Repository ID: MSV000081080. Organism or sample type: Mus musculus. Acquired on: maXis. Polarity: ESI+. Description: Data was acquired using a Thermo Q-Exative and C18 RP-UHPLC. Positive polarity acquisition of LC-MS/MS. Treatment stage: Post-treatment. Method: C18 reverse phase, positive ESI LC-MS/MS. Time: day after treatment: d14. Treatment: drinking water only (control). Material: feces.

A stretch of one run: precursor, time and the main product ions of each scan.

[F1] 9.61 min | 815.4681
mz=115.0634 int=1
mz=117.0781 int=1
mz=175.1126 int=1
mz=186.1026 int=1
mz=313.1635 int=1
mz=389.2075 int=1
mz=447.2447 int=1
mz=448.2475 int=1
mz=505.2751 int=2
mz=563.3131 int=1
mz=564.3156 int=1
mz=621.3523 int=1
mz=679.3839 int=2
mz=737.4198 int=1
mz=770.7568 int=1
mz=771.0859 int=1
mz=795.4481 int=1
mz=815.4706 int=100

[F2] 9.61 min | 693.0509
mz=117.0774 int=1
mz=133.0738 int=2
mz=175.1129 int=1
mz=177.0906 int=2
mz=349.1402 int=1
mz=403.2086 int=1
mz=405.2007 int=2
mz=419.2153 int=1
mz=432.2224 int=1
mz=435.2086 int=1
mz=446.2350 int=1
mz=490.2511 int=1
mz=609.3152 int=1
mz=644.6911 int=1
mz=690.0327 int=2
mz=690.3909 int=1
mz=690.6941 int=2
mz=693.0505 int=100

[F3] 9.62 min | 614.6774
mz=87.0342 int=1
mz=99.0703 int=1
mz=117.0766 int=2
mz=133.0702 int=2
mz=313.1622 int=1
mz=342.1859 int=1
mz=380.2063 int=1
mz=389.2083 int=2
mz=391.1859 int=1
mz=405.1977 int=1
mz=417.2160 int=2
mz=447.2413 int=2
mz=467.2515 int=1
mz=505.2793 int=2
mz=506.2801 int=2
mz=562.2987 int=1
mz=579.3124 int=1
mz=614.6753 int=100

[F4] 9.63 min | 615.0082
mz=87.0367 int=1
mz=117.0771 int=3
mz=133.0725 int=1
mz=233.1472 int=1
mz=255.1287 int=1
mz=331.1727 int=1
mz=389.2032 int=2
mz=405.1990 int=1
mz=445.2262 int=1
mz=446.2373 int=2
mz=447.2398 int=2
mz=463.2377 int=1
mz=475.2570 int=1
mz=505.2746 int=2
mz=563.3141 int=1
mz=579.3064 int=1
mz=607.3329 int=1
mz=615.0080 int=100

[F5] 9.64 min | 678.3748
mz=99.0699 int=2
mz=115.0616 int=2
mz=117.0772 int=2
mz=133.0707 int=2
mz=233.1488 int=2
mz=387.1902 int=2
mz=391.1841 int=2
mz=405.1955 int=2
mz=410.2055 int=2
mz=521.2667 int=2
mz=629.6843 int=2
mz=630.0172 int=2
mz=637.3384 int=2
mz=675.3576 int=2
mz=675.6077 int=4
mz=675.8539 int=2
mz=676.1027 int=2
mz=678.3740 int=100

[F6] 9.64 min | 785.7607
mz=117.0785 int=2
mz=133.0676 int=2
mz=177.0923 int=2
mz=477.2500 int=2
mz=483.2439 int=2
mz=497.2560 int=2
mz=563.2871 int=2
mz=578.3067 int=2
mz=679.3687 int=2
mz=692.7071 int=2
mz=693.3672 int=2
mz=731.7269 int=2
mz=737.0814 int=2
mz=737.4059 int=2
mz=739.4019 int=2
mz=741.7396 int=2
mz=783.3951 int=2
mz=785.7606 int=100

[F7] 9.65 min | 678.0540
mz=117.0782 int=1
mz=303.1542 int=1
mz=361.1833 int=1
mz=389.2142 int=2
mz=391.1934 int=2
mz=405.2085 int=2
mz=419.2248 int=1
mz=449.2234 int=1
mz=461.2491 int=1
mz=491.2658 int=1
mz=507.2623 int=1
mz=563.3189 int=1
mz=629.6938 int=1
mz=675.3663 int=3
mz=675.6144 int=2
mz=675.8716 int=3
mz=676.1208 int=2
mz=678.0533 int=100

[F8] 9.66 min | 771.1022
mz=144.0631 int=1
mz=177.0965 int=4
mz=231.1203 int=1
mz=403.2043 int=1
mz=411.2018 int=2
mz=425.2240 int=1
mz=440.2210 int=1
mz=534.2809 int=2
mz=535.2965 int=1
mz=637.3483 int=1
mz=693.0677 int=1
mz=722.0712 int=2
mz=722.4024 int=2
mz=722.7455 int=2
mz=723.0865 int=2
mz=768.4183 int=1
mz=769.4199 int=2
mz=771.1038 int=100

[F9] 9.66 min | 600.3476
mz=108.0755 int=2
mz=115.0628 int=2
mz=117.0795 int=2
mz=157.1083 int=2
mz=233.1588 int=1
mz=331.1745 int=1
mz=347.1701 int=2
mz=351.1917 int=2
mz=361.1856 int=3
mz=389.2149 int=2
mz=395.7190 int=2
mz=405.2103 int=2
mz=419.2201 int=2
mz=447.2501 int=3
mz=505.2830 int=2
mz=563.3232 int=2
mz=593.3389 int=2
mz=600.3461 int=100

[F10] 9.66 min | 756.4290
mz=166.0738 int=1
mz=175.1147 int=2
mz=177.0977 int=1
mz=363.1635 int=1
mz=403.7118 int=2
mz=468.2541 int=2
mz=483.2556 int=1
mz=519.2841 int=1
mz=681.3718 int=2
mz=702.0539 int=2
mz=702.3885 int=2
mz=707.4043 int=2
mz=707.7348 int=4
mz=708.0712 int=3
mz=708.4001 int=3
mz=711.3800 int=2
mz=754.4301 int=2
mz=756.4297 int=100

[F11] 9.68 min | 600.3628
mz=87.0386 int=1
mz=115.0654 int=2
mz=117.0820 int=2
mz=175.1225 int=1
mz=313.1740 int=1
mz=331.1846 int=2
mz=361.1927 int=2
mz=380.2193 int=1
mz=389.2237 int=2
mz=419.2325 int=2
mz=420.2274 int=1
mz=424.2393 int=1
mz=447.2628 int=3
mz=477.2697 int=2
mz=505.2996 int=2
mz=563.3401 int=2
mz=593.3460 int=2
mz=600.3627 int=100

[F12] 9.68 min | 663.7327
mz=108.0786 int=1
mz=115.0665 int=1
mz=117.0836 int=1
mz=133.0765 int=1
mz=175.1204 int=2
mz=197.0983 int=1
mz=361.1949 int=1
mz=395.2233 int=1
mz=424.2416 int=2
mz=447.2641 int=2
mz=453.2594 int=1
mz=468.2651 int=1
mz=505.2935 int=1
mz=535.3021 int=1
mz=563.3355 int=1
mz=615.3668 int=1
mz=621.3712 int=1
mz=663.7322 int=100

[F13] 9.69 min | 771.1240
mz=117.0829 int=2
mz=133.0792 int=2
mz=166.0820 int=1
mz=175.1174 int=2
mz=487.2868 int=1
mz=490.7743 int=2
mz=491.2679 int=1
mz=533.3099 int=2
mz=578.3407 int=1
mz=678.3931 int=2
mz=679.4118 int=2
mz=726.7670 int=1
mz=727.0999 int=1
mz=727.4339 int=2
mz=755.4274 int=1
mz=767.4644 int=1
mz=768.4667 int=2
mz=771.1235 int=100

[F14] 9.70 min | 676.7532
mz=115.0660 int=42
mz=117.0827 int=52
mz=157.1126 int=37
mz=363.1732 int=55
mz=389.2227 int=78
mz=396.2137 int=38
mz=403.2237 int=45
mz=447.2603 int=73
mz=505.3000 int=81
mz=541.3071 int=50
mz=563.3341 int=70
mz=607.3622 int=37
mz=621.3757 int=46
mz=653.3687 int=49
mz=673.0652 int=58
mz=673.3965 int=99
mz=673.7314 int=100
mz=673.9120 int=38

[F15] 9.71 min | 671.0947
mz=117.0857 int=71
mz=144.0681 int=45
mz=313.1830 int=58
mz=363.1823 int=56
mz=367.2017 int=54
mz=389.2352 int=61
mz=396.2214 int=79
mz=421.2226 int=48
mz=425.2432 int=57
mz=425.7405 int=80
mz=447.2716 int=100
mz=454.2621 int=48
mz=483.2798 int=59
mz=483.7847 int=44
mz=505.3154 int=81
mz=512.3014 int=48
mz=648.7342 int=48
mz=668.3985 int=48

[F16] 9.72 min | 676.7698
mz=117.0857 int=54
mz=133.0810 int=36
mz=144.0731 int=35
mz=380.2250 int=49
mz=389.2332 int=56
mz=409.2513 int=35
mz=425.2429 int=34
mz=447.2725 int=45
mz=454.2622 int=42
mz=479.2632 int=35
mz=505.3114 int=71
mz=541.3220 int=33
mz=563.3499 int=52
mz=570.3425 int=35
mz=621.3893 int=55
mz=673.0788 int=64
mz=673.4130 int=100
mz=673.7472 int=81

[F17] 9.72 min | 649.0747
mz=117.0845 int=3
mz=175.1251 int=2
mz=186.1150 int=2
mz=233.1640 int=2
mz=389.2291 int=2
mz=410.2334 int=2
mz=419.2391 int=2
mz=424.2526 int=2
mz=435.2346 int=1
mz=447.2687 int=2
mz=453.2740 int=1
mz=503.2867 int=1
mz=505.3142 int=2
mz=563.3468 int=1
mz=579.3457 int=1
mz=593.3663 int=1
mz=621.3947 int=2
mz=649.0725 int=100

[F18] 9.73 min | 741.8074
mz=87.0423 int=1
mz=117.0884 int=2
mz=133.0829 int=1
mz=144.0755 int=1
mz=177.1081 int=1
mz=403.2435 int=1
mz=405.2364 int=2
mz=446.2798 int=1
mz=447.2726 int=1
mz=475.2863 int=1
mz=491.3007 int=1
mz=505.3160 int=1
mz=541.3396 int=1
mz=651.4058 int=1
mz=687.1176 int=1
mz=687.7700 int=1
mz=693.4365 int=1
mz=741.8083 int=100

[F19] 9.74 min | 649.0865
mz=115.0720 int=1
mz=117.0880 int=2
mz=157.1190 int=1
mz=175.1267 int=2
mz=233.1672 int=1
mz=331.2008 int=1
mz=389.2444 int=1
mz=395.2408 int=1
mz=419.2502 int=1
mz=433.2671 int=1
mz=447.2814 int=3
mz=477.2900 int=1
mz=497.3074 int=1
mz=505.3221 int=2
mz=563.3665 int=1
mz=621.4065 int=1
mz=623.3843 int=1
mz=649.0854 int=100

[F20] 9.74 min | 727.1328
mz=117.0875 int=1
mz=133.0828 int=2
mz=177.1067 int=2
mz=363.1907 int=1
mz=395.2391 int=1
mz=419.2505 int=1
mz=432.2570 int=1
mz=435.2513 int=1
mz=439.2650 int=1
mz=446.2757 int=1
mz=468.2884 int=1
mz=497.3040 int=1
mz=504.3101 int=2
mz=505.3199 int=1
mz=678.1015 int=1
mz=678.7709 int=2
mz=681.4182 int=1
mz=727.1329 int=100

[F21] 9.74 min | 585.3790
mz=108.0831 int=1
mz=117.0880 int=2
mz=375.2278 int=1
mz=389.2407 int=4
mz=402.2539 int=1
mz=431.7685 int=1
mz=433.2698 int=1
mz=447.2818 int=2
mz=489.2970 int=1
mz=491.3067 int=2
mz=496.3145 int=1
mz=505.3216 int=2
mz=506.3210 int=1
mz=538.3409 int=2
mz=549.3507 int=2
mz=563.3634 int=2
mz=583.8698 int=1
mz=585.3779 int=100

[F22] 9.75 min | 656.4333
mz=117.0895 int=77
mz=175.1291 int=79
mz=345.6977 int=55
mz=374.2178 int=73
mz=377.2039 int=90
mz=389.2421 int=97
mz=403.2359 int=55
mz=403.7393 int=67
mz=409.2545 int=80
mz=432.2561 int=81
mz=432.7603 int=63
mz=447.2804 int=97
mz=461.2762 int=60
mz=490.2995 int=69
mz=490.7978 int=64
mz=505.3222 int=69
mz=548.3370 int=100
mz=563.3677 int=74

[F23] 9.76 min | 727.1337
mz=103.0723 int=1
mz=133.0830 int=1
mz=358.2083 int=1
mz=374.2166 int=1
mz=380.2398 int=1
mz=391.2190 int=1
mz=417.2460 int=1
mz=424.2611 int=1
mz=425.2473 int=1
mz=432.2594 int=1
mz=447.2724 int=1
mz=453.2751 int=1
mz=468.2823 int=1
mz=651.4146 int=1
mz=678.1037 int=1
mz=678.7732 int=1
mz=725.4490 int=1
mz=727.1338 int=100

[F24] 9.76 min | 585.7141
mz=117.0893 int=1
mz=161.1116 int=1
mz=375.2485 int=1
mz=389.2424 int=3
mz=402.2543 int=1
mz=431.2680 int=3
mz=433.2612 int=2
mz=438.7747 int=2
mz=445.2672 int=1
mz=447.2806 int=4
mz=460.7933 int=1
mz=491.3110 int=1
mz=503.3110 int=2
mz=505.3244 int=3
mz=563.3640 int=2
mz=583.8687 int=1
mz=584.1226 int=4
mz=585.7136 int=100

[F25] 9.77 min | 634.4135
mz=115.0728 int=2
mz=117.0883 int=2
mz=157.1177 int=1
mz=389.2415 int=3
mz=405.2386 int=2
mz=409.2574 int=2
mz=447.2850 int=2
mz=463.2769 int=1
mz=477.2929 int=1
mz=505.3212 int=3
mz=549.3481 int=1
mz=563.3591 int=2
mz=631.3911 int=4
mz=631.6428 int=5
mz=631.8945 int=3
mz=632.1490 int=3
mz=632.6414 int=1
mz=634.4099 int=100

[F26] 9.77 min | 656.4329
mz=117.0875 int=65
mz=313.1910 int=46
mz=319.1607 int=49
mz=351.2155 int=67
mz=377.2043 int=59
mz=389.2405 int=77
mz=403.2386 int=56
mz=432.2593 int=74
mz=432.7594 int=47
mz=438.2774 int=48
mz=447.2803 int=63
mz=461.2809 int=56
mz=505.3195 int=76
mz=519.3226 int=51
mz=563.3629 int=52
mz=634.0782 int=89
mz=634.4097 int=100
mz=634.7407 int=60

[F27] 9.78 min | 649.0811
mz=117.0872 int=1
mz=371.2296 int=1
mz=389.2379 int=1
mz=390.2406 int=1
mz=391.2150 int=1
mz=429.2687 int=1
mz=438.2734 int=1
mz=439.2603 int=1
mz=447.2792 int=2
mz=449.2599 int=1
mz=503.2960 int=1
mz=505.3184 int=2
mz=507.3025 int=1
mz=555.3474 int=1
mz=563.3581 int=2
mz=621.4015 int=1
mz=623.3767 int=1
mz=649.0812 int=100

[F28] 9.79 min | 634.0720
mz=115.0724 int=1
mz=117.0868 int=2
mz=175.1264 int=1
mz=233.1667 int=1
mz=331.1987 int=1
mz=347.1956 int=1
mz=388.2267 int=1
mz=389.2386 int=3
mz=405.2340 int=1
mz=446.2711 int=1
mz=447.2784 int=2
mz=505.3213 int=2
mz=563.3567 int=1
mz=631.3879 int=2
mz=631.6428 int=2
mz=631.8980 int=2
mz=632.1378 int=1
mz=634.0716 int=100

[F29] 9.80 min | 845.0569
mz=117.0875 int=2
mz=175.1268 int=1
mz=389.2389 int=1
mz=447.2766 int=2
mz=505.3236 int=2
mz=563.3594 int=1
mz=621.3989 int=2
mz=679.4377 int=2
mz=737.4756 int=2
mz=790.1651 int=2
mz=790.4969 int=3
mz=790.8308 int=2
mz=791.1713 int=1
mz=841.8864 int=1
mz=842.2134 int=1
mz=842.8861 int=1
mz=843.5418 int=3
mz=845.0568 int=100

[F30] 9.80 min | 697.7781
mz=115.0745 int=1
mz=117.0868 int=1
mz=347.1967 int=1
mz=366.2149 int=1
mz=405.2321 int=2
mz=419.2497 int=1
mz=439.2659 int=1
mz=453.2832 int=2
mz=463.2764 int=1
mz=475.7931 int=1
mz=504.3056 int=1
mz=637.3973 int=1
mz=648.7495 int=2
mz=649.4138 int=2
mz=649.7435 int=1
mz=651.4116 int=1
mz=695.0880 int=2
mz=697.7784 int=100

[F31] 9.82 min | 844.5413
mz=117.0857 int=1
mz=186.1116 int=1
mz=389.2334 int=2
mz=447.2692 int=3
mz=505.3103 int=2
mz=563.3495 int=1
mz=621.3897 int=2
mz=679.4240 int=1
mz=737.4699 int=1
mz=790.1542 int=2
mz=790.4899 int=3
mz=790.8192 int=2
mz=791.1530 int=1
mz=795.5115 int=1
mz=841.5372 int=1
mz=841.8795 int=1
mz=842.2015 int=1
mz=844.5427 int=100

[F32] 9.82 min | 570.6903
mz=99.0752 int=1
mz=108.0796 int=1
mz=115.0688 int=2
mz=117.0870 int=1
mz=184.8811 int=2
mz=273.1503 int=1
mz=313.1835 int=2
mz=331.1971 int=1
mz=389.2329 int=3
mz=389.2794 int=2
mz=409.2479 int=1
mz=438.2644 int=3
mz=447.2709 int=3
mz=505.3111 int=1
mz=506.3144 int=1
mz=563.3525 int=1
mz=564.3431 int=1
mz=570.6903 int=100

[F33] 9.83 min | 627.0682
mz=117.0860 int=75
mz=133.0798 int=44
mz=175.1243 int=49
mz=347.1849 int=71
mz=380.2274 int=90
mz=388.2236 int=49
mz=389.2309 int=100
mz=405.2250 int=42
mz=409.2495 int=42
mz=417.2443 int=83
mz=417.7492 int=52
mz=438.2637 int=43
mz=446.2624 int=68
mz=447.2713 int=61
mz=463.2671 int=43
mz=504.3012 int=41
mz=505.3136 int=48
mz=563.3487 int=42

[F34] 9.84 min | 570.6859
mz=115.0680 int=2
mz=117.0866 int=1
mz=313.1849 int=1
mz=331.1868 int=1
mz=380.2250 int=3
mz=389.2286 int=4
mz=409.2386 int=1
mz=410.2380 int=2
mz=445.2488 int=2
mz=447.2708 int=4
mz=448.2753 int=1
mz=467.2866 int=2
mz=467.7824 int=1
mz=487.3014 int=1
mz=505.3064 int=3
mz=563.3435 int=3
mz=564.3496 int=2
mz=570.6866 int=100

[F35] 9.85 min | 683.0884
mz=87.0395 int=1
mz=117.0845 int=1
mz=157.1119 int=1
mz=175.1241 int=2
mz=361.2021 int=1
mz=380.2222 int=1
mz=391.2095 int=1
mz=447.2651 int=1
mz=463.2597 int=1
mz=477.2750 int=1
mz=579.3445 int=2
mz=621.3873 int=1
mz=634.3911 int=1
mz=637.3791 int=1
mz=679.4056 int=2
mz=680.0626 int=2
mz=681.3981 int=1
mz=683.0873 int=100

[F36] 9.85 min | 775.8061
mz=115.0698 int=2
mz=133.0778 int=2
mz=157.1126 int=1
mz=175.1215 int=1
mz=388.2240 int=1
mz=454.2622 int=1
mz=454.7570 int=1
mz=511.3005 int=1
mz=512.2990 int=1
mz=521.2949 int=1
mz=623.3666 int=1
mz=726.7741 int=2
mz=727.1099 int=2
mz=727.4433 int=2
mz=727.7734 int=2
mz=737.4420 int=1
mz=772.7776 int=1
mz=775.8067 int=100

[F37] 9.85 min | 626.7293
mz=117.0860 int=63
mz=175.1225 int=59
mz=233.1575 int=57
mz=330.1806 int=66
mz=359.1992 int=44
mz=380.2243 int=57
mz=388.2203 int=55
mz=389.2268 int=90
mz=405.2213 int=90
mz=408.2356 int=54
mz=409.2392 int=100
mz=417.2411 int=54
mz=438.7674 int=54
mz=446.2634 int=43
mz=447.2682 int=97
mz=463.2605 int=43
mz=475.2776 int=62
mz=504.3036 int=44

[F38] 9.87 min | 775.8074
mz=115.0689 int=2
mz=117.0833 int=2
mz=166.0811 int=2
mz=175.1244 int=1
mz=373.2020 int=1
mz=403.2207 int=2
mz=431.2338 int=2
mz=497.2784 int=2
mz=526.3065 int=1
mz=541.3132 int=2
mz=579.3414 int=2
mz=683.0865 int=2
mz=683.4244 int=2
mz=698.4400 int=1
mz=721.7610 int=3
mz=727.4410 int=2
mz=731.7812 int=1
mz=775.8085 int=100

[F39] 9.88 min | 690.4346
mz=117.0847 int=74
mz=133.0780 int=58
mz=338.1783 int=68
mz=363.1782 int=90
mz=367.2005 int=68
mz=389.2284 int=56
mz=396.2176 int=71
mz=421.2178 int=50
mz=425.2367 int=100
mz=447.2689 int=71
mz=454.2569 int=73
mz=454.7571 int=53
mz=483.2812 int=94
mz=490.2866 int=55
mz=505.3062 int=53
mz=512.2964 int=50
mz=668.0787 int=86
mz=668.4077 int=56

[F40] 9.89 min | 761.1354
mz=99.0759 int=1
mz=115.0681 int=1
mz=117.0853 int=1
mz=133.0795 int=1
mz=175.1244 int=1
mz=432.2498 int=2
mz=446.2678 int=1
mz=447.2681 int=1
mz=490.2840 int=1
mz=620.3748 int=1
mz=621.3830 int=1
mz=668.4065 int=1
mz=697.4361 int=1
mz=712.1091 int=1
mz=712.4370 int=2
mz=712.7808 int=1
mz=713.1204 int=2
mz=761.1361 int=100

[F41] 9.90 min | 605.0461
mz=115.0715 int=2
mz=117.0871 int=2
mz=175.1233 int=1
mz=186.1143 int=1
mz=313.1829 int=2
mz=375.2163 int=1
mz=389.2319 int=3
mz=431.2546 int=2
mz=431.7548 int=2
mz=433.2570 int=2
mz=438.2608 int=2
mz=447.2700 int=3
mz=460.2801 int=2
mz=491.2909 int=2
mz=505.3133 int=2
mz=563.3463 int=2
mz=603.3745 int=2
mz=605.0457 int=100

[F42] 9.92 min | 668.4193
mz=108.0814 int=1
mz=117.0852 int=1
mz=175.1256 int=1
mz=255.1492 int=1
mz=347.1839 int=1
mz=389.2306 int=1
mz=391.2107 int=1
mz=431.2607 int=1
mz=438.2675 int=1
mz=439.2568 int=1
mz=447.2714 int=1
mz=449.2497 int=1
mz=460.2766 int=1
mz=505.3099 int=1
mz=563.3486 int=1
mz=621.3898 int=1
mz=623.3665 int=1
mz=668.4189 int=100

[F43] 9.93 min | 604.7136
mz=108.0784 int=1
mz=117.0846 int=1
mz=179.1079 int=1
mz=255.1447 int=1
mz=331.1940 int=1
mz=375.2184 int=1
mz=380.2254 int=1
mz=389.2326 int=1
mz=390.2380 int=1
mz=402.2401 int=1
mz=431.2545 int=1
mz=433.2567 int=2
mz=447.2710 int=2
mz=448.2739 int=1
mz=491.2944 int=1
mz=505.3134 int=2
mz=549.3295 int=1
mz=604.7135 int=100

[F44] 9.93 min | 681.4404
mz=186.1155 int=50
mz=371.2200 int=48
mz=389.2320 int=95
mz=403.2303 int=53
mz=432.2529 int=64
mz=432.7514 int=47
mz=435.2360 int=50
mz=447.2715 int=94
mz=461.2681 int=54
mz=490.2926 int=45
mz=505.3130 int=57
mz=563.3524 int=52
mz=621.3908 int=51
mz=677.7482 int=96
mz=678.0817 int=100
mz=678.4193 int=88
mz=678.7519 int=77
mz=679.4277 int=48

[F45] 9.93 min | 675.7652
mz=117.0867 int=59
mz=175.1247 int=49
mz=319.1591 int=47
mz=345.1919 int=55
mz=377.1969 int=68
mz=403.2311 int=64
mz=432.2488 int=57
mz=435.2375 int=46
mz=447.2735 int=78
mz=461.2675 int=85
mz=490.2895 int=78
mz=505.3112 int=54
mz=519.3099 int=56
mz=548.3284 int=52
mz=563.3491 int=78
mz=653.4082 int=100
mz=653.7433 int=85
mz=673.4159 int=45

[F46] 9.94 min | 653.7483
mz=117.0864 int=2
mz=157.0956 int=1
mz=175.1253 int=2
mz=313.1874 int=1
mz=317.1821 int=1
mz=359.2088 int=1
mz=389.2351 int=2
mz=405.2306 int=1
mz=447.2755 int=1
mz=475.2815 int=1
mz=505.3159 int=2
mz=506.3119 int=1
mz=563.3522 int=1
mz=621.3989 int=2
mz=651.4056 int=2
mz=651.6655 int=1
mz=651.9114 int=1
mz=653.7471 int=100

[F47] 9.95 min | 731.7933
mz=115.0701 int=1
mz=117.0854 int=1
mz=133.0811 int=1
mz=359.7127 int=1
mz=374.2113 int=1
mz=395.2313 int=1
mz=405.2323 int=1
mz=410.2375 int=1
mz=453.2701 int=1
mz=461.2737 int=1
mz=477.2857 int=1
mz=623.3708 int=1
mz=668.0906 int=1
mz=682.7585 int=2
mz=683.0935 int=2
mz=683.4285 int=2
mz=684.1033 int=1
mz=731.7933 int=100

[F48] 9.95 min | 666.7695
mz=117.0863 int=77
mz=313.1844 int=54
mz=352.2012 int=59
mz=389.2360 int=81
mz=391.2165 int=52
mz=409.2453 int=53
mz=410.2385 int=54
mz=438.2675 int=49
mz=439.2592 int=67
mz=447.2744 int=84
mz=468.2799 int=61
mz=505.3161 int=100
mz=507.2942 int=55
mz=563.3555 int=74
mz=621.3924 int=76
mz=623.3727 int=47
mz=663.4128 int=58
mz=663.7461 int=66

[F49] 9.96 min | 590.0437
mz=117.0861 int=3
mz=157.1169 int=2
mz=175.1242 int=3
mz=255.1498 int=1
mz=313.1863 int=3
mz=331.1973 int=2
mz=380.2285 int=1
mz=389.2330 int=4
mz=390.2428 int=2
mz=409.2415 int=2
mz=433.2539 int=2
mz=438.2723 int=1
mz=447.2747 int=3
mz=467.7983 int=2
mz=505.3145 int=4
mz=563.3560 int=2
mz=587.3501 int=2
mz=590.0409 int=100

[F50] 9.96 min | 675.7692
mz=117.0862 int=51
mz=345.1923 int=43
mz=374.2112 int=57
mz=403.2312 int=43
mz=409.2495 int=58
mz=438.2740 int=35
mz=447.2740 int=81
mz=461.2712 int=55
mz=467.2867 int=34
mz=467.7884 int=41
mz=519.3175 int=44
mz=563.3496 int=39
mz=577.3520 int=43
mz=621.3904 int=44
mz=653.4114 int=86
mz=653.7492 int=100
mz=654.0831 int=77
mz=673.4141 int=37

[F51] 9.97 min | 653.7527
mz=117.0874 int=1
mz=380.2321 int=1
mz=389.2378 int=2
mz=405.2325 int=1
mz=417.2460 int=1
mz=429.2706 int=1
mz=438.2702 int=1
mz=447.2802 int=2
mz=475.2896 int=1
mz=477.2894 int=1
mz=504.3090 int=1
mz=505.3203 int=1
mz=506.3208 int=1
mz=533.3305 int=1
mz=563.3535 int=1
mz=621.3997 int=1
mz=637.3961 int=1
mz=653.7532 int=100

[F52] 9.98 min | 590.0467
mz=117.0885 int=2
mz=313.1895 int=1
mz=331.1982 int=1
mz=371.2318 int=1
mz=389.2379 int=2
mz=438.2731 int=2
mz=438.7690 int=1
mz=445.2633 int=1
mz=447.2788 int=3
mz=448.2814 int=1
mz=467.2935 int=1
mz=505.3151 int=2
mz=545.3455 int=1
mz=554.3554 int=1
mz=563.3596 int=2
mz=564.3655 int=1
mz=587.8674 int=1
mz=590.0463 int=100

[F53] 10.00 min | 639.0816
mz=108.0835 int=1
mz=117.0884 int=1
mz=233.1669 int=1
mz=313.1915 int=1
mz=361.2101 int=1
mz=389.2406 int=2
mz=405.2344 int=1
mz=409.2531 int=1
mz=419.2520 int=1
mz=447.2804 int=2
mz=453.2780 int=1
mz=463.2750 int=1
mz=467.2928 int=1
mz=482.3016 int=1
mz=505.3213 int=3
mz=593.3732 int=1
mz=621.4009 int=1
mz=639.0806 int=100

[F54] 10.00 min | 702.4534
mz=99.0776 int=2
mz=108.0808 int=2
mz=117.0889 int=2
mz=233.1688 int=2
mz=405.2353 int=2
mz=419.2461 int=2
mz=424.2598 int=2
mz=446.2685 int=1
mz=447.2822 int=2
mz=475.2931 int=3
mz=653.4201 int=3
mz=653.7565 int=3
mz=654.0865 int=3
mz=654.4189 int=2
mz=655.0934 int=2
mz=699.2116 int=2
mz=699.4496 int=2
mz=702.4531 int=100

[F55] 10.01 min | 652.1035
mz=117.0872 int=81
mz=313.1910 int=53
mz=331.1959 int=44
mz=347.1932 int=65
mz=389.2408 int=100
mz=402.2469 int=43
mz=405.2346 int=49
mz=409.2555 int=56
mz=417.2470 int=65
mz=446.2746 int=60
mz=447.2820 int=85
mz=463.2755 int=58
mz=475.2933 int=47
mz=475.7900 int=82
mz=521.3121 int=46
mz=563.3616 int=67
mz=621.4019 int=60
mz=649.4136 int=54

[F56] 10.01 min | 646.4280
mz=115.0713 int=46
mz=117.0887 int=38
mz=133.0824 int=47
mz=351.2151 int=42
mz=380.2350 int=79
mz=388.2304 int=89
mz=388.7311 int=35
mz=389.2415 int=100
mz=409.2541 int=45
mz=417.2531 int=75
mz=446.2718 int=73
mz=447.2823 int=60
mz=463.2755 int=45
mz=467.2909 int=36
mz=475.2895 int=73
mz=496.3159 int=41
mz=504.3123 int=48
mz=505.3198 int=52

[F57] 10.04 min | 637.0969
mz=99.0789 int=37
mz=117.0893 int=53
mz=313.1915 int=39
mz=361.2125 int=40
mz=380.2364 int=38
mz=389.2428 int=100
mz=419.2510 int=98
mz=447.2804 int=73
mz=477.2926 int=57
mz=482.3023 int=62
mz=505.3264 int=81
mz=563.3632 int=67
mz=593.3753 int=40
mz=621.4059 int=76
mz=634.4081 int=40
mz=634.8946 int=68
mz=635.1509 int=86
mz=635.3994 int=73

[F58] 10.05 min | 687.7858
mz=117.0894 int=1
mz=337.2057 int=1
mz=361.2120 int=2
mz=366.2192 int=1
mz=389.2448 int=2
mz=419.2548 int=2
mz=424.7640 int=2
mz=431.2750 int=2
mz=435.2448 int=1
mz=482.3003 int=1
mz=503.3140 int=1
mz=535.3368 int=1
mz=638.7499 int=1
mz=639.0823 int=3
mz=639.4210 int=3
mz=668.0924 int=1
mz=679.4464 int=2
mz=687.7844 int=100

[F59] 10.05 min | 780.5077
mz=117.0888 int=2
mz=157.1223 int=2
mz=367.2169 int=2
mz=389.2306 int=2
mz=405.2382 int=2
mz=417.2500 int=2
mz=483.2981 int=2
mz=490.2932 int=2
mz=702.4590 int=2
mz=716.7928 int=2
mz=726.4608 int=4
mz=731.4714 int=4
mz=731.8103 int=3
mz=732.1450 int=6
mz=732.4807 int=2
mz=777.5157 int=3
mz=778.0247 int=2
mz=780.5074 int=100

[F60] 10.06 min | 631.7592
mz=117.0890 int=92
mz=361.2152 int=86
mz=366.7226 int=77
mz=389.2436 int=91
mz=395.2431 int=72
mz=395.7456 int=54
mz=409.2594 int=69
mz=419.2557 int=95
mz=424.2651 int=100
mz=447.2844 int=95
mz=453.7822 int=58
mz=467.3015 int=79
mz=477.2965 int=78
mz=482.3004 int=66
mz=482.8098 int=57
mz=505.3279 int=71
mz=511.3246 int=62
mz=540.3474 int=66

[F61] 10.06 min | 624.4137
mz=99.0782 int=2
mz=108.0843 int=2
mz=117.0890 int=2
mz=175.1312 int=2
mz=313.1885 int=2
mz=375.2307 int=2
mz=389.2428 int=2
mz=433.2717 int=1
mz=447.2823 int=3
mz=491.3097 int=2
mz=505.3277 int=2
mz=539.9965 int=2
mz=549.3535 int=2
mz=563.3668 int=1
mz=607.3898 int=1
mz=621.4073 int=2
mz=622.0199 int=11
mz=624.4115 int=100

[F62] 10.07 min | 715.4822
mz=117.0893 int=78
mz=175.1332 int=41
mz=389.2426 int=72
mz=402.2470 int=42
mz=438.2781 int=40
mz=447.2871 int=86
mz=448.2890 int=40
mz=454.2754 int=47
mz=483.2961 int=47
mz=505.3267 int=97
mz=512.3145 int=50
mz=563.3618 int=77
mz=621.4097 int=61
mz=711.4406 int=44
mz=711.7875 int=97
mz=712.1209 int=90
mz=712.4611 int=100
mz=712.7926 int=42

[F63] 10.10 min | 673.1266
mz=108.0874 int=2
mz=115.0751 int=2
mz=117.0919 int=2
mz=175.1341 int=2
mz=186.1282 int=2
mz=233.1749 int=2
mz=380.2450 int=1
mz=389.2541 int=3
mz=405.2523 int=1
mz=433.2804 int=1
mz=447.2964 int=2
mz=463.2924 int=2
mz=505.3342 int=2
mz=621.4240 int=2
mz=624.0875 int=1
mz=624.4294 int=2
mz=671.4373 int=2
mz=673.1259 int=100

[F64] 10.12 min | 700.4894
mz=233.1747 int=19
mz=313.2001 int=19
mz=389.2513 int=30
mz=403.2539 int=21
mz=409.2687 int=21
mz=432.2704 int=24
mz=438.2896 int=28
mz=447.2949 int=34
mz=490.3115 int=21
mz=505.3367 int=29
mz=679.4670 int=26
mz=696.8009 int=54
mz=697.1298 int=74
mz=697.4663 int=100
mz=697.8016 int=60
mz=698.1384 int=43
mz=698.4793 int=21
mz=698.9810 int=19

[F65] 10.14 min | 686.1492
mz=175.1323 int=54
mz=389.2523 int=82
mz=391.2332 int=60
mz=410.2596 int=56
mz=438.2917 int=65
mz=438.7967 int=61
mz=439.2806 int=79
mz=447.2972 int=66
mz=467.3112 int=52
mz=468.3067 int=62
mz=505.3383 int=67
mz=563.3810 int=52
mz=621.4221 int=83
mz=679.4627 int=72
mz=682.4533 int=100
mz=682.7941 int=75
mz=683.1243 int=71
mz=683.4615 int=57

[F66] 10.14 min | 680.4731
mz=177.1133 int=78
mz=233.1769 int=56
mz=313.2007 int=56
mz=351.2254 int=52
mz=380.2478 int=53
mz=381.2390 int=52
mz=389.2532 int=53
mz=391.2344 int=83
mz=409.2662 int=53
mz=410.2593 int=96
mz=438.2917 int=65
mz=439.2826 int=76
mz=447.2977 int=77
mz=468.3029 int=74
mz=497.3243 int=69
mz=526.3458 int=64
mz=555.3657 int=100
mz=658.4415 int=57

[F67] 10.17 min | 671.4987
mz=115.0807 int=31
mz=117.0961 int=55
mz=175.1412 int=31
mz=388.2625 int=45
mz=389.2704 int=47
mz=409.2838 int=46
mz=417.2850 int=43
mz=438.3042 int=34
mz=438.8047 int=31
mz=446.3033 int=46
mz=447.3128 int=100
mz=475.3282 int=34
mz=504.3463 int=31
mz=504.8533 int=35
mz=505.3549 int=60
mz=563.4044 int=46
mz=621.4446 int=50
mz=637.4407 int=36

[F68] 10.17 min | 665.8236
mz=117.0976 int=84
mz=175.1414 int=66
mz=342.2337 int=54
mz=388.2603 int=65
mz=389.2659 int=91
mz=405.2647 int=74
mz=409.2831 int=75
mz=417.2809 int=100
mz=424.2886 int=54
mz=438.3069 int=59
mz=438.8034 int=64
mz=445.2966 int=51
mz=446.3062 int=75
mz=447.3120 int=91
mz=463.3099 int=60
mz=475.3290 int=75
mz=504.3494 int=54
mz=521.3542 int=50

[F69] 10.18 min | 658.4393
mz=87.0449 int=1
mz=117.0902 int=1
mz=175.1306 int=1
mz=351.2211 int=1
mz=389.2473 int=1
mz=395.2475 int=1
mz=409.2650 int=1
mz=419.2573 int=1
mz=424.2635 int=1
mz=438.2824 int=2
mz=447.2881 int=1
mz=453.2856 int=1
mz=467.3054 int=1
mz=477.2968 int=1
mz=505.3323 int=1
mz=563.3723 int=1
mz=621.4122 int=1
mz=658.4391 int=100

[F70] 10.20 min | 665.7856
mz=117.0907 int=41
mz=133.0836 int=46
mz=347.1999 int=41
mz=351.2160 int=59
mz=380.2435 int=47
mz=388.2372 int=84
mz=389.2466 int=49
mz=405.2435 int=65
mz=409.2617 int=46
mz=417.2613 int=100
mz=438.2844 int=64
mz=446.2789 int=52
mz=446.7808 int=38
mz=447.2859 int=85
mz=475.3015 int=52
mz=504.3242 int=39
mz=505.3306 int=54
mz=533.3420 int=50

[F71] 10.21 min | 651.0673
mz=117.0824 int=68
mz=361.1930 int=59
mz=380.2180 int=65
mz=389.2196 int=59
mz=395.2188 int=49
mz=402.2294 int=57
mz=409.2350 int=94
mz=419.2277 int=64
mz=424.2384 int=86
mz=438.2515 int=84
mz=447.2585 int=100
mz=453.2572 int=80
mz=453.7586 int=77
mz=477.2658 int=59
mz=482.2784 int=81
mz=482.7767 int=55
mz=505.2950 int=55
mz=649.3702 int=55

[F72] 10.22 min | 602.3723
mz=117.0823 int=33
mz=233.1578 int=28
mz=313.1751 int=23
mz=322.1755 int=24
mz=331.1824 int=27
mz=351.1983 int=38
mz=380.2164 int=77
mz=389.2193 int=100
mz=409.2346 int=58
mz=409.7318 int=37
mz=438.2536 int=50
mz=438.7566 int=30
mz=447.2586 int=60
mz=467.2710 int=43
mz=467.7757 int=30
mz=496.2933 int=31
mz=505.2957 int=44
mz=563.3401 int=27

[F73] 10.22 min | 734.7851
mz=117.0808 int=54
mz=371.2148 int=46
mz=389.2219 int=66
mz=396.2115 int=55
mz=409.2322 int=83
mz=421.2094 int=53
mz=438.2546 int=55
mz=447.2577 int=60
mz=454.2487 int=46
mz=483.2667 int=49
mz=497.2776 int=45
mz=505.2929 int=55
mz=653.3582 int=45
mz=687.4065 int=66
mz=731.0917 int=100
mz=731.4309 int=68
mz=731.7668 int=70
mz=732.0955 int=55

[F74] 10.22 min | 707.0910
mz=115.0667 int=2
mz=117.0827 int=3
mz=389.2246 int=2
mz=405.2120 int=1
mz=424.2410 int=2
mz=424.7366 int=1
mz=431.7438 int=1
mz=438.2507 int=1
mz=453.2579 int=2
mz=511.2964 int=2
mz=593.3419 int=2
mz=658.0586 int=3
mz=658.3920 int=5
mz=658.7247 int=6
mz=659.0606 int=4
mz=659.3917 int=1
mz=704.4074 int=1
mz=707.0908 int=100
